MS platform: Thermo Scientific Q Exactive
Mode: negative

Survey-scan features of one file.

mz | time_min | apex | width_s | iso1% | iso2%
621.400 | 2.67 | 1.5e5 | 3 | - | -
496.273 | 2.68 | 7.8e5 | 7 | 32 | -
343.248 | 2.68 | 4.1e5 | 6 | - | -
667.190 | 2.68 | 3.9e5 | 7 | - | -
473.551 | 2.68 | 3.8e5 | 4 | - | -
472.891 | 2.68 | 3.7e5 | 4 | - | -
202.051 | 2.68 | 3.0e5 | 4 | - | -
434.276 | 2.68 | 2.8e5 | 5 | - | -
373.045 | 2.68 | 2.4e5 | 7 | - | -
148.061 | 2.68 | 2.2e5 | 9 | - | -
130.944 | 2.68 | 2.2e5 | 5 | - | -
127.040 | 2.68 | 2.1e5 | 6 | - | -
829.406 | 2.68 | 2.0e5 | 4 | - | -
269.139 | 2.68 | 1.8e5 | 4 | - | -
166.051 | 2.68 | 1.5e5 | 7 | - | -
228.205 | 2.68 | 1.5e5 | 5 | - | -
337.167 | 2.68 | 1.4e5 | 11 | - | -
285.207 | 2.68 | 1.4e5 | 10 | - | -
462.295 | 2.68 | 1.3e5 | 2 | - | -
451.306 | 2.68 | 1.3e5 | 4 | - | -
140.986 | 2.68 | 1.1e5 | 2 | - | -
327.056 | 2.68 | 1.1e5 | 3 | - | -
208.043 | 2.68 | 5.4e5 | 5 | - | -
305.096 | 2.68 | 3.1e5 | 4 | - | -
251.201 | 2.68 | 2.9e5 | 5 | - | -
475.196 | 2.68 | 2.6e5 | 5 | - | -
156.998 | 2.68 | 2.3e5 | 14 | - | -
199.134 | 2.68 | 2.2e5 | 9 | - | -
459.331 | 2.68 | 2.1e5 | 5 | - | -
351.218 | 2.68 | 1.9e5 | 14 | - | -
180.038 | 2.68 | 1.7e5 | 7 | - | -
464.322 | 2.68 | 1.6e5 | 5 | - | -
494.258 | 2.68 | 1.6e5 | 5 | - | -
267.072 | 2.68 | 1.5e5 | 3 | - | -
412.081 | 2.68 | 1.4e5 | 4 | - | -
304.614 | 2.68 | 1.4e5 | 6 | - | -
375.202 | 2.68 | 1.3e5 | 2 | - | -
269.212 | 2.69 | 6.3e5 | 6 | 22 | -
156.001 | 2.69 | 2.9e5 | 18 | - | -
165.055 | 2.69 | 2.7e5 | 5 | - | -
152.035 | 2.69 | 2.1e5 | 134 | - | -
141.021 | 2.69 | 1.4e5 | 16 | - | -
182.046 | 2.69 | 1.2e5 | 14 | - | -
72.993 | 2.69 | 1.1e5 | 15 | - | -
453.221 | 2.69 | 4.0e5 | 5 | 30 | 102
446.203 | 2.69 | 3.6e5 | 5 | - | -
406.244 | 2.69 | 2.7e5 | 4 | - | -
425.173 | 2.69 | 2.5e5 | 4 | - | -
262.620 | 2.69 | 2.1e5 | 7 | - | -
132.045 | 2.69 | 1.7e5 | 5 | - | -
376.114 | 2.69 | 1.6e5 | 4 | - | -
329.097 | 2.69 | 1.5e5 | 7 | - | -
379.225 | 2.69 | 1.4e5 | 3 | - | -
111.020 | 2.69 | 1.2e5 | 82 | - | -
429.011 | 2.69 | 1.2e5 | 4 | - | -
151.040 | 2.70 | 4.0e5 | 14 | - | -
409.271 | 2.70 | 2.1e5 | 4 | - | -
305.120 | 2.70 | 2.0e5 | 4 | - | -
119.976 | 2.70 | 1.8e5 | 15 | - | -
185.082 | 2.70 | 1.7e5 | 18 | - | -
187.097 | 2.70 | 1.5e5 | 7 | - | -
229.108 | 2.70 | 1.2e5 | 4 | - | -
196.994 | 2.70 | 1.1e5 | 11 | - | -
211.097 | 2.70 | 1.1e5 | 3 | - | -
188.075 | 2.70 | 4.2e5 | 5 | - | -
436.291 | 2.70 | 4.1e5 | 5 | - | -
217.042 | 2.70 | 3.6e5 | 5 | - | -
668.193 | 2.70 | 1.7e5 | 6 | - | -
297.614 | 2.70 | 1.7e5 | 5 | - | -
421.155 | 2.70 | 1.5e5 | 5 | - | -
120.017 | 2.70 | 1.5e5 | 13 | - | -
178.014 | 2.70 | 1.4e5 | 7 | - | -
212.129 | 2.70 | 1.1e5 | 4 | - | -
423.688 | 2.71 | 5.8e5 | 6 | 56 | -
85.029 | 2.71 | 4.9e5 | 17 | - | -
448.174 | 2.71 | 3.8e5 | 5 | - | -
141.092 | 2.71 | 3.4e5 | 5 | - | -
465.104 | 2.71 | 3.4e5 | 5 | - | -
355.149 | 2.71 | 1.3e5 | 6 | - | -
373.296 | 2.71 | 9.2e5 | 5 | 25 | -
509.123 | 2.71 | 3.3e5 | 6 | - | -
467.102 | 2.71 | 3.1e5 | 4 | - | -
131.071 | 2.71 | 3.1e5 | 6 | - | -
389.545 | 2.71 | 3.0e5 | 2 | - | -
155.071 | 2.71 | 2.3e5 | 8 | - | -
127.076 | 2.71 | 1.7e5 | 8 | - | -
435.323 | 2.71 | 1.7e5 | 5 | - | -
422.679 | 2.71 | 1.7e5 | 5 | - | -
185.118 | 2.71 | 1.6e5 | 15 | - | -
385.178 | 2.72 | 4.1e5 | 4 | 28 | -
162.056 | 2.72 | 2.6e5 | 6 | - | -
848.382 | 2.72 | 1.7e5 | 4 | - | -
299.259 | 2.72 | 1.5e5 | 4 | - | -
424.688 | 2.72 | 1.2e5 | 3 | - | -
135.045 | 2.72 | 9.3e5 | 11 | - | -
336.159 | 2.72 | 2.5e5 | 6 | - | -
594.241 | 2.72 | 2.3e5 | 5 | - | -
355.167 | 2.72 | 2.2e5 | 5 | - | -
169.087 | 2.72 | 2.0e5 | 17 | - | -
136.040 | 2.72 | 2.0e5 | 9 | - | -
